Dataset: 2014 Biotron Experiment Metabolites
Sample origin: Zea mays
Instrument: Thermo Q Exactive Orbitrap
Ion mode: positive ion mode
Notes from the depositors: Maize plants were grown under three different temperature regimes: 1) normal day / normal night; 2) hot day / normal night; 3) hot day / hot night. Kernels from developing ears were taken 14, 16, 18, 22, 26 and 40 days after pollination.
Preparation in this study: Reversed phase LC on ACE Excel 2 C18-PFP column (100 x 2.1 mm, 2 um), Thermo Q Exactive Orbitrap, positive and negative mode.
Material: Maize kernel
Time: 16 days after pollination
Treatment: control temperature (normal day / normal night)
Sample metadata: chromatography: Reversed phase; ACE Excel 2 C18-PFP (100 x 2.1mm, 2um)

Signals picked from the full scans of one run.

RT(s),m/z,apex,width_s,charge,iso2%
48,200.1131,2.7e6,3,1,-
48,321.1287,1.9e6,7,1,-
48,183.0867,3.6e7,5,1,1
48,165.0764,6.4e6,7,1,3
48,129.0550,5.3e6,7,-,-
48,219.0269,1.2e8,3,1,7
48,198.0973,2.5e7,4,1,1
48,203.0525,1.9e7,5,1,-
48,170.0926,3.2e6,4,1,-
49,102.0556,2.3e7,6,1,-
49,180.0869,2.2e7,3,1,1
49,186.0164,1.4e7,2,1,7
49,326.1263,6.7e6,3,1,6
49,148.0557,3.6e6,3,-,-
49,148.1076,1.9e6,2,-,-
49,296.0656,3.6e6,2,1,10
49,148.0137,2.3e6,2,1,-
49,130.0502,1.1e8,5,1,1
49,351.0693,4.7e7,2,1,6
49,84.0452,4.9e6,3,1,-
49,170.0426,2.9e6,3,-,-
49,408.0901,2.5e6,4,1,6
49,149.0575,2.1e6,3,-,-
49,122.0275,2.1e6,3,-,-
50,258.1100,7.1e6,2,1,-
50,117.0549,2.2e6,9,-,-
50,148.0120,1.7e6,3,1,-
50,252.1075,1.7e6,3,1,-
50,460.1672,2.0e7,2,1,4
50,335.0941,7.8e6,3,1,2
50,166.0536,2.7e6,2,1,-
50,214.0591,2.3e6,2,1,6
50,148.0411,1.9e6,3,-,-
50,148.1093,1.8e6,3,-,-
50,647.1997,1.6e6,2,1,-
50,176.1033,1.4e7,2,1,-
50,330.1389,9.7e6,3,1,3
50,146.0816,5.2e6,3,-,-
50,402.1600,4.4e6,3,1,-
50,159.0766,3.1e6,2,1,-
50,158.1652,2.4e6,2,1,-
50,446.1514,1.8e6,3,1,-
50,103.0396,1.7e6,7,-,-
51,189.1347,3.9e7,1,1,-
51,309.1289,2.2e6,3,1,-
51,135.0479,3.4e6,3,-,-
51,104.0717,6.6e7,2,1,-
51,87.0448,6.2e6,2,1,-
52,221.1855,2.6e7,1,1,-
52,84.0451,1.9e6,6,-,-
52,104.1074,5.0e8,3,1,-
52,118.0864,2.5e7,2,1,-
52,105.1043,1.9e6,3,1,-
53,490.1765,1.5e7,5,1,5
53,399.1429,3.7e6,3,1,-
53,446.1860,3.4e6,2,1,-
53,476.1606,3.3e6,4,1,-
53,462.1808,2.4e6,3,1,-
53,448.1647,1.7e6,3,1,-
53,116.0707,2.4e8,2,1,-
53,127.0390,7.0e7,3,1,-
53,145.0495,3.6e7,3,1,-
53,85.0290,2.9e7,2,1,-
53,432.1703,2.6e7,3,1,3
53,97.0289,1.8e7,2,1,-
53,342.1381,1.1e7,2,1,3
53,134.0811,8.7e6,3,1,-
53,204.0863,6.4e6,2,1,-
53,109.0285,5.5e6,3,1,-
53,99.0444,3.7e6,3,1,-
53,276.1184,3.2e6,2,1,-
53,222.0966,3.1e6,2,1,-
53,271.0802,2.7e6,2,1,-
53,115.0392,2.4e6,3,1,-
53,168.0652,2.3e6,2,1,-
53,405.0080,1.9e6,3,1,-
53,138.0547,5.5e7,2,1,-
53,325.1122,3.1e7,2,1,2
53,458.1849,8.2e6,2,1,4
53,289.0909,7.0e6,2,1,-
53,161.0919,6.0e6,2,1,-
53,205.1176,5.4e6,2,1,-
53,129.0658,5.2e6,2,1,6
53,522.2012,4.4e6,2,1,6
53,527.1570,4.0e6,2,1,4
53,259.0805,2.4e6,3,1,-
53,135.0956,2.3e6,2,-,-
53,162.0758,2.2e6,3,-,-
53,428.0353,2.1e6,2,1,-
53,70.0658,2.1e6,2,-,-
53,148.0963,2.0e6,2,-,-
53,307.1018,1.8e6,2,1,-
53,203.1500,1.7e6,2,-,-
54,360.1492,4.9e7,10,1,3
54,381.0789,1.3e7,7,1,-
54,261.0366,4.3e6,4,1,-
54,388.1795,3.2e6,3,1,-
54,343.1229,2.9e6,3,1,-
54,129.0548,3.7e6,3,-,-
54,175.1074,1.8e6,4,-,-
55,98.9847,4.4e6,5,-,-
55,205.0681,2.0e6,3,1,-
56,203.0526,4.1e6,3,1,-
58,365.1044,4.7e7,11,1,3
58,533.1554,5.2e6,9,2,-
58,704.2130,1.7e6,8,2,-
58,707.2227,1.7e6,9,1,8
61,362.0972,6.0e6,11,2,-
61,211.5524,3.9e6,8,2,-
61,200.0444,5.1e6,8,2,-
64,146.1653,1.9e6,27,1,-
65,258.0500,7.7e6,5,2,-
65,138.0552,2.3e7,8,1,-
66,203.1507,2.8e6,7,1,-
67,154.0026,7.6e6,3,2,-
68,157.0112,1.5e7,8,1,1
68,154.0026,9.1e6,3,1,2
68,306.9971,2.6e6,7,1,2
69,125.5158,1.8e6,16,-,-
70,116.5108,2.3e6,14,-,-
71,118.0868,7.7e7,10,1,-
71,119.0900,4.5e6,10,1,-
71,72.0817,4.6e6,10,1,-
74,177.0395,1.1e7,9,1,-
74,141.0185,2.0e6,9,-,-
75,199.0214,3.1e6,9,1,-
76,219.0975,1.8e6,4,1,-
78,189.1234,3.3e6,5,1,-
78,137.5157,2.1e6,11,-,-
81,325.0436,4.1e6,16,1,2
87,104.1076,6.8e6,10,-,-
90,150.0586,2.3e7,7,1,5
90,133.0322,2.8e6,7,1,4
93,104.1076,5.7e6,10,-,-
102,308.0917,2.7e7,10,1,4
108,348.0706,1.0e7,13,1,2
114,140.0685,1.8e6,33,1,-
117,130.0502,3.0e6,9,1,-
121,154.5183,4.3e6,9,1,3
121,193.0348,4.1e6,8,1,-
121,215.0166,3.1e7,7,1,1
121,129.0186,1.3e7,9,1,-
121,147.0290,8.1e6,9,1,1
121,212.0079,7.9e6,7,1,2
121,175.0238,5.3e6,8,1,-
121,308.0210,2.8e6,6,2,-
121,157.0136,2.6e6,9,1,-
121,139.0028,1.7e6,9,1,-
123,145.5130,5.0e6,15,1,-
124,104.1075,4.0e6,67,-,-
139,132.1022,2.8e7,7,1,-
139,133.1056,1.8e6,7,1,-
139,86.0972,2.2e6,7,-,-
141,101.0239,4.2e6,2,-,-
145,101.0239,1.2e7,7,1,1
145,117.5184,2.1e6,10,1,-
145,275.0071,2.8e6,6,1,2
145,174.9918,1.9e6,10,1,-
146,202.9864,1.9e6,10,1,-
157,102.9709,3.4e6,78,-,-
158,132.1023,3.5e7,8,1,-
158,86.0972,2.3e6,8,1,-
161,102.9709,3.5e6,3,-,-
167,102.9708,3.5e6,7,-,-
169,102.9708,3.6e6,1,-,-
174,102.9708,3.7e6,10,-,-
181,102.9708,3.8e6,4,-,-
187,102.9708,3.8e6,7,-,-
191,102.9709,3.8e6,2,-,-
192,102.9708,3.8e6,3,-,-
196,102.9708,3.8e6,4,-,-
202,102.9709,3.9e6,3,-,-
213,102.9709,4.0e6,11,-,-
213,182.0816,3.1e7,9,1,-
213,136.0760,1.7e6,8,1,-
213,165.0549,3.2e6,10,1,-
219,102.9708,3.9e6,3,-,-
223,102.9708,4.0e6,6,-,-
227,123.0557,1.7e6,27,1,-
228,102.9708,3.8e6,1,-,-
229,332.5615,2.4e6,24,1,-
238,102.9709,4.1e6,10,-,-
241,102.9709,4.1e6,2,-,-
247,102.9708,4.1e6,5,-,-
248,102.9708,4.2e6,2,-,-
250,102.9708,4.2e6,2,-,-
252,102.9708,4.2e6,4,-,-
257,102.9708,4.2e6,3,-,-
259,102.9708,4.3e6,3,-,-
268,102.9709,4.4e6,10,-,-
273,102.9709,4.3e6,3,-,-
275,102.9709,4.4e6,5,-,-
281,102.9708,4.4e6,4,-,-
285,102.9709,4.4e6,5,-,-
289,102.9709,4.4e6,3,-,-
293,102.9708,4.5e6,3,-,-
302,159.9695,3.0e6,293,-,-
302,118.9432,1.7e6,268,-,-
303,116.9667,2.9e6,204,-,-
305,102.9708,4.6e6,7,1,-
